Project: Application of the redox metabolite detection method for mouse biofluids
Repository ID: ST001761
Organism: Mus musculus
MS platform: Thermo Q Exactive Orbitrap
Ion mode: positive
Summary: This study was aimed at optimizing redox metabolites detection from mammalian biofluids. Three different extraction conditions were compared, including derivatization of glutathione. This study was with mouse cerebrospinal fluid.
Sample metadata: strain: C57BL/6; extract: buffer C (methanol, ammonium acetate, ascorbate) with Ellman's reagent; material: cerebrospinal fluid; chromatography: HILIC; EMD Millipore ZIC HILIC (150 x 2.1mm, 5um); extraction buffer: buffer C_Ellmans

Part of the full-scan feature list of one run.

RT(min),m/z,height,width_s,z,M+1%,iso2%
7.44,425.287,2.3e4,9,-,-,-
7.47,189.123,1.2e5,17,-,-,-
7.47,115.123,1.1e5,59,-,-,-
7.47,166.071,1.0e5,8,-,-,-
7.47,247.092,4.8e4,17,-,-,-
7.47,477.397,3.8e4,80,-,-,-
7.47,360.977,3.6e4,83,-,-,-
7.47,203.139,3.1e4,9,-,-,-
7.47,236.072,3.1e4,21,-,-,-
7.47,344.227,2.9e4,18,-,-,-
7.47,132.065,2.9e4,17,-,-,-
7.47,226.097,2.9e4,42,-,-,-
7.47,445.119,2.6e4,59,-,-,-
7.47,240.180,2.5e4,10,-,-,-
7.47,247.226,2.2e4,17,-,-,-
7.49,358.979,6.9e4,83,-,-,-
7.49,123.044,6.4e4,18,-,-,-
7.49,119.049,4.1e4,17,-,-,-
7.49,133.061,3.9e4,12,-,-,-
7.49,147.044,3.9e4,20,-,-,-
7.49,173.081,3.7e4,21,-,-,-
7.49,168.123,3.7e4,268,-,-,-
7.49,273.253,3.2e4,57,-,-,-
7.49,212.164,2.7e4,71,-,-,-
7.49,115.050,2.6e4,17,-,-,-
7.49,127.112,2.2e4,15,-,-,-
7.52,166.144,2.6e4,32,-,-,-
7.52,123.080,1.8e4,8,-,-,-
7.54,127.076,7.2e4,20,-,-,-
7.54,759.220,2.3e4,33,-,-,-
7.57,156.074,6.8e4,17,-,-,-
7.57,469.017,3.5e4,81,-,-,-
7.57,203.223,2.3e4,12,-,-,-
7.57,100.039,2.3e4,30,-,-,-
7.59,166.071,1.1e5,11,-,-,-
7.59,224.083,1.1e5,7,-,-,-
7.59,183.149,9.3e4,6,-,-,-
7.59,236.014,9.2e4,27,-,-,-
7.59,241.154,8.8e4,35,-,-,-
7.59,337.031,6.0e4,6,-,-,-
7.59,319.078,3.0e4,15,-,-,-
7.59,169.170,2.8e4,35,-,-,-
7.59,118.065,2.7e4,21,-,-,-
7.59,128.071,2.4e4,18,-,-,-
7.59,354.284,2.3e4,18,-,-,-
7.59,473.102,2.2e4,13,-,-,-
7.59,158.117,2.1e4,9,-,-,-
7.59,194.154,2.0e4,9,-,-,-
7.62,435.300,6.4e4,95,-,-,-
7.62,150.076,3.7e4,18,-,-,-
7.62,252.123,2.8e4,84,-,-,-
7.62,203.143,2.8e4,29,-,-,-
7.62,336.016,2.6e4,26,-,-,-
7.62,153.066,2.1e4,18,-,-,-
7.64,128.953,1.1e5,57,-,-,-
7.64,139.018,1.1e5,80,-,-,-
7.64,143.040,3.3e4,90,-,-,-
7.64,251.034,2.2e4,30,-,-,-
7.64,425.363,2.0e4,15,-,-,-
7.67,278.012,2.5e4,6,-,-,-
7.67,141.066,2.3e4,17,-,-,-
7.67,111.117,1.9e4,20,-,-,-
7.69,100.024,3.1e4,50,-,-,-
7.72,143.081,4.4e4,33,-,-,-
7.72,171.076,4.3e4,21,-,-,-
7.72,166.046,2.6e4,17,-,-,-
7.72,200.201,2.2e4,14,-,-,-
7.72,336.105,2.1e4,20,-,-,-
7.72,600.467,2.0e4,17,-,-,-
7.72,156.991,1.8e4,11,-,-,-
7.74,146.081,5.6e4,26,-,-,-
7.74,161.092,5.5e4,20,-,-,-
7.74,175.112,2.2e4,20,-,-,-
7.74,154.086,2.2e4,17,-,-,-
7.74,166.064,2.1e4,14,-,-,-
7.77,326.378,2.1e4,9,-,-,-
7.77,550.217,2.0e4,9,-,-,-
7.77,183.138,1.9e4,11,-,-,-
7.79,229.154,4.2e4,15,-,-,-
7.79,125.096,3.0e4,87,-,-,-
7.79,405.299,2.2e4,23,-,-,-
7.79,372.319,1.9e4,11,-,-,-
7.82,209.003,7.6e4,18,-,-,-
7.82,183.162,7.5e4,14,-,-,-
7.82,125.038,3.3e4,89,-,-,-
7.82,122.096,3.1e4,18,-,-,-
7.82,185.159,2.8e4,9,-,-,-
7.82,157.122,2.4e4,14,-,-,-
7.82,268.190,2.4e4,15,-,-,-
7.82,234.982,2.0e4,15,-,-,-
7.82,377.325,1.8e4,15,-,-,-
7.84,280.162,2.5e4,17,-,-,-
7.84,124.897,2.3e4,20,-,-,-
7.84,355.116,2.2e4,21,-,-,-
7.87,240.107,3.0e4,9,-,-,-
7.87,155.010,3.0e4,12,-,-,-
7.87,280.104,2.8e4,66,-,-,-
7.87,126.895,2.5e4,20,-,-,-
7.89,74.060,2.4e4,24,-,-,-
7.89,601.522,2.1e4,40,-,-,-
7.92,425.287,3.6e4,24,-,-,-
7.92,184.030,3.4e4,24,-,-,-
7.92,355.284,3.2e4,72,-,-,-
7.92,294.956,3.0e4,46,-,-,-
7.92,211.180,2.5e4,20,-,-,-
7.92,278.087,2.1e4,14,-,-,-
7.92,203.143,1.8e4,19,-,-,-
7.94,224.083,8.8e4,6,-,-,-
7.94,173.092,8.1e4,18,-,-,-
7.94,88.112,2.8e4,42,-,-,-
7.94,170.117,2.5e4,54,-,-,-
7.94,118.050,2.4e4,35,-,-,-
7.94,167.045,2.4e4,19,-,-,-
7.94,332.005,2.4e4,48,-,-,-
7.94,423.011,2.4e4,15,-,-,-
7.94,122.060,2.3e4,15,-,-,-
7.94,180.110,2.3e4,44,-,-,-
7.97,185.056,6.5e4,16,-,-,-
7.97,144.029,5.2e4,75,-,-,-
7.97,217.154,1.9e4,9,-,-,-
7.97,159.017,1.8e4,8,-,-,-
7.99,182.033,5.8e4,31,-,-,-
7.99,198.010,5.6e4,24,-,-,-
7.99,80.948,5.3e4,33,-,-,-
7.99,444.056,3.5e4,10,-,-,-
7.99,225.048,3.4e4,19,-,-,-
7.99,123.080,3.2e4,23,-,-,-
7.99,82.945,2.4e4,9,-,-,-
7.99,499.056,2.3e4,10,-,-,-
7.99,425.027,2.0e4,12,-,-,-
8.02,713.066,1.0e5,16,-,-,-
8.02,711.069,8.8e4,16,-,-,-
8.02,211.019,7.9e4,21,-,-,-
8.02,336.052,3.8e4,16,-,-,-
8.02,285.046,3.7e4,13,-,-,-
8.02,445.119,3.1e4,13,-,-,-
8.02,155.045,2.6e4,19,-,-,-
8.02,194.010,2.3e4,22,-,-,-
8.04,146.117,4.9e4,21,-,-,-
8.04,709.071,4.5e4,15,-,-,-
8.04,342.044,3.1e4,16,-,-,-
8.04,177.043,3.1e4,15,-,-,-
8.04,684.611,2.9e4,40,-,-,-
8.04,238.092,2.5e4,10,-,-,-
8.04,169.086,2.0e4,9,-,-,-
8.07,176.092,8.8e4,13,-,-,-
8.07,231.097,8.6e4,12,-,-,-
8.07,247.092,8.3e4,6,-,-,-
8.07,115.957,3.8e4,22,-,-,-
8.07,388.254,3.4e4,28,-,-,-
8.07,210.112,3.2e4,18,-,-,-
8.07,127.050,3.1e4,10,-,-,-
8.07,118.068,3.0e4,71,-,-,-
8.07,876.798,2.0e4,7,-,-,-
8.09,172.067,1.2e5,13,-,-,-
8.09,190.034,1.0e5,84,-,-,-
8.09,279.118,7.5e4,13,-,-,-
8.09,338.050,7.0e4,15,-,-,-
8.09,340.047,6.4e4,15,-,-,-
8.09,180.086,6.1e4,21,-,-,-
8.09,203.102,4.8e4,18,-,-,-
8.09,325.008,3.0e4,12,-,-,-
8.09,568.997,2.8e4,10,-,-,-
8.09,197.090,2.5e4,12,-,-,-
8.12,253.103,1.2e5,22,-,-,-
8.12,319.005,8.5e4,18,-,-,-
8.12,208.045,8.3e4,54,-,-,-
8.12,715.063,7.2e4,15,-,-,-
8.12,156.984,5.6e4,24,-,-,-
8.12,446.053,4.1e4,16,-,-,-
8.12,366.976,3.6e4,15,-,-,-
8.12,179.041,3.6e4,16,-,-,-
8.12,154.086,3.0e4,51,-,-,-
8.12,448.050,3.0e4,9,-,-,-
8.12,127.075,2.7e4,30,-,-,-
8.14,535.264,3.6e4,65,-,-,-
8.14,612.181,3.1e4,30,-,-,-
8.14,157.122,3.0e4,22,-,-,-
8.14,166.144,2.4e4,24,-,-,-
8.14,361.222,2.4e4,18,-,-,-
8.14,170.093,2.3e4,12,-,-,-
8.17,339.263,1.2e5,59,1,22,-
8.17,225.071,1.1e5,63,-,-,-
8.17,592.936,6.8e4,16,-,-,-
8.17,395.017,2.9e4,21,-,-,-
8.17,223.063,2.6e4,49,-,-,-
8.19,155.118,1.1e5,6,-,-,-
8.19,365.173,9.6e4,15,-,-,-
8.19,836.913,8.1e4,12,-,-,-
8.19,466.907,7.7e4,12,-,-,-
8.19,150.112,7.2e4,67,-,-,-
8.19,217.082,7.1e4,12,-,-,-
8.19,185.092,5.8e4,12,-,-,-
8.19,87.092,5.0e4,39,-,-,-
8.19,127.086,5.0e4,13,-,-,-
8.19,203.139,4.9e4,15,-,-,-
8.19,125.107,4.3e4,114,-,-,-
8.19,344.227,4.1e4,7,-,-,-
8.19,137.046,3.7e4,10,-,-,-
8.19,172.097,3.7e4,27,-,-,-
